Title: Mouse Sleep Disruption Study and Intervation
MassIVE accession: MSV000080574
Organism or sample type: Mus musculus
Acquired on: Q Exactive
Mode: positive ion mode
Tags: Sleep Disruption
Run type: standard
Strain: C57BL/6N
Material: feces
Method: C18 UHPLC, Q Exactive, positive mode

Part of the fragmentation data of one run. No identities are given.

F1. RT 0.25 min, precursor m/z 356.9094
strong (>30%): 90.977 220.935
medium (5-30%): 288.921

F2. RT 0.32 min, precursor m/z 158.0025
strong (>30%): 79.021 97.008 106.992 125.002
medium (5-30%): 55.935 78.997 84.960 111.968 128.951 130.982 135.945 146.961 153.956
weak (<5%): 88.968 90.948 102.970 107.950 129.978 140.107

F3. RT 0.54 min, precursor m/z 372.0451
strong (>30%): 232.073 260.068
medium (5-30%): 233.076 261.071

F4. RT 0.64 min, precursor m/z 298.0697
strong (>30%): 298.070
medium (5-30%): 210.055 232.929 250.938 254.082 270.076
weak (<5%): 65.947 69.033 84.960 124.935 136.060 158.929 211.059 254.043

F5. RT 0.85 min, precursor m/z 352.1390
strong (>30%): 192.102
medium (5-30%): 90.976 193.105

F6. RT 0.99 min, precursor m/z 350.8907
strong (>30%): 90.977 192.102
medium (5-30%): 112.151 140.068 282.905
weak (<5%): 55.958

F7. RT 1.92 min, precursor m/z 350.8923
strong (>30%): 90.977 282.904
medium (5-30%): 58.065 159.066 192.102 289.358 304.829

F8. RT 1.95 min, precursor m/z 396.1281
strong (>30%): 114.055 219.029 247.060
medium (5-30%): 126.055 147.044 175.039 191.034 220.032 237.039 248.063 332.073
weak (<5%): 193.086 288.696 338.730 380.446

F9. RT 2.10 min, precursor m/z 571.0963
strong (>30%): 301.072
medium (5-30%): 293.013 302.075

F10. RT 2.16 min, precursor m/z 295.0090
strong (>30%): 295.009
medium (5-30%): 262.143
weak (<5%): 100.066 121.100 155.955 155.969 178.124 213.035

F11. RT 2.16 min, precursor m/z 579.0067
strong (>30%): 301.071 344.999
medium (5-30%): 156.012 272.000 290.012 308.986 326.989 346.002 363.012 579.002
weak (<5%): 172.874 209.143

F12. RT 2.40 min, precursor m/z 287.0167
strong (>30%): 108.044 156.011
medium (5-30%): 92.049 109.048 157.015 158.007 287.017

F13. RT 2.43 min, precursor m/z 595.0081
strong (>30%): 308.999 310.001
medium (5-30%): 307.002 308.004 310.995

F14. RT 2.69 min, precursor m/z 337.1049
strong (>30%): 58.066 337.104
medium (5-30%): 58.022 140.991 158.153 221.167 252.022 296.149

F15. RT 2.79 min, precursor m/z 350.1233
strong (>30%): 90.977 332.112 350.124
medium (5-30%): 194.117 282.904 333.116
weak (<5%): 102.107 201.116 246.904 260.857

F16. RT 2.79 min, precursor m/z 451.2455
strong (>30%): 332.112 350.123
medium (5-30%): 74.097 333.117 351.126
weak (<5%): 372.804

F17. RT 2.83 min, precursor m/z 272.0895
strong (>30%): 272.089
medium (5-30%): 84.960 156.011 192.911 200.106 208.955 220.905 228.102 230.138 248.900
weak (<5%): 90.977 108.044 135.003 142.143 160.112 174.089 174.901 178.085 204.103 227.142

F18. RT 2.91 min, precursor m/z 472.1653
strong (>30%): 472.164
medium (5-30%): 225.139 226.146 241.133 253.133 254.140 286.130 444.171
weak (<5%): 62.887 64.978 157.848 162.092 163.097 197.107 223.046 269.129 310.795 445.173

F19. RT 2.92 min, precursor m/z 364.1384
strong (>30%): 149.023 364.138
medium (5-30%): 57.070 90.976 158.964 176.106 204.102 222.112 272.089 290.102 307.362 317.119
weak (<5%): 101.903

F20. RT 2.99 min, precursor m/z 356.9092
strong (>30%): 90.977 220.935
medium (5-30%): 288.920
weak (<5%): 58.066

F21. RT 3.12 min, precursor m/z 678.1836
strong (>30%): 350.100 368.110
medium (5-30%): 351.102 369.114

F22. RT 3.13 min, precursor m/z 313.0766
strong (>30%): 108.044 156.011 156.077 157.015 157.081 158.007 313.077
medium (5-30%): 92.049 93.053 109.048 155.069 158.082 218.023 219.026 220.018 245.103 246.106
weak (<5%): 127.050 154.061

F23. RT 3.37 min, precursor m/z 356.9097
strong (>30%): 90.977 220.934
medium (5-30%): 288.921

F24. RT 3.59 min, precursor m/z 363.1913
strong (>30%): 272.091 290.101
medium (5-30%): 228.101 273.095 291.105

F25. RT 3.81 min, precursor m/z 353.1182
strong (>30%): 334.105 353.119
medium (5-30%): 90.977 335.110
weak (<5%): 80.948

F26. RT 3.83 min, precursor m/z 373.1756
strong (>30%): 300.086
medium (5-30%): 90.976 282.075 301.089 328.117
weak (<5%): 220.935

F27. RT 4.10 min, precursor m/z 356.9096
strong (>30%): 90.977 220.935 288.921
medium (5-30%): 266.081 312.086 330.094

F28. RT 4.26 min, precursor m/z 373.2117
strong (>30%): 74.097 268.096
medium (5-30%): 269.100 286.107 300.122

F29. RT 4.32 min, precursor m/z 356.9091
strong (>30%): 90.977 220.934
medium (5-30%): 59.061 80.948 266.081 288.921 330.096

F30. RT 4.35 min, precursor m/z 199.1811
strong (>30%): 74.097 128.951 146.961 158.961
medium (5-30%): 55.935 88.968 100.076 106.992 107.950 125.002 125.961 135.945 153.955 158.003 176.971 199.181
weak (<5%): 176.014

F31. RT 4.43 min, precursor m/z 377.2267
strong (>30%): 377.227
medium (5-30%): 80.948 147.956 282.124 333.310
weak (<5%): 67.990 73.972 84.955 89.022 209.170 213.884

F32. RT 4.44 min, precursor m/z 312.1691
strong (>30%): 266.081 284.091
medium (5-30%): 84.960 156.011 156.077 192.910 248.901 266.911 267.083 267.112 285.095
weak (<5%): 174.900

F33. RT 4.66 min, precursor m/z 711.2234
strong (>30%): 398.091
medium (5-30%): 316.085 370.059 399.094 416.101

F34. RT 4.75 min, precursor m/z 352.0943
strong (>30%): 333.111 342.117 352.091
medium (5-30%): 268.096 305.080 314.085 316.086 319.096 328.101
weak (<5%): 90.977 334.103

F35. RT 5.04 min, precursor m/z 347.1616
strong (>30%): 80.948 90.977 347.162
medium (5-30%): 290.699
weak (<5%): 62.077 123.082

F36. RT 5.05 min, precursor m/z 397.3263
strong (>30%): 379.313 380.314 397.324
medium (5-30%): 69.045 80.948 357.146
weak (<5%): 57.070 78.943 141.093 181.069
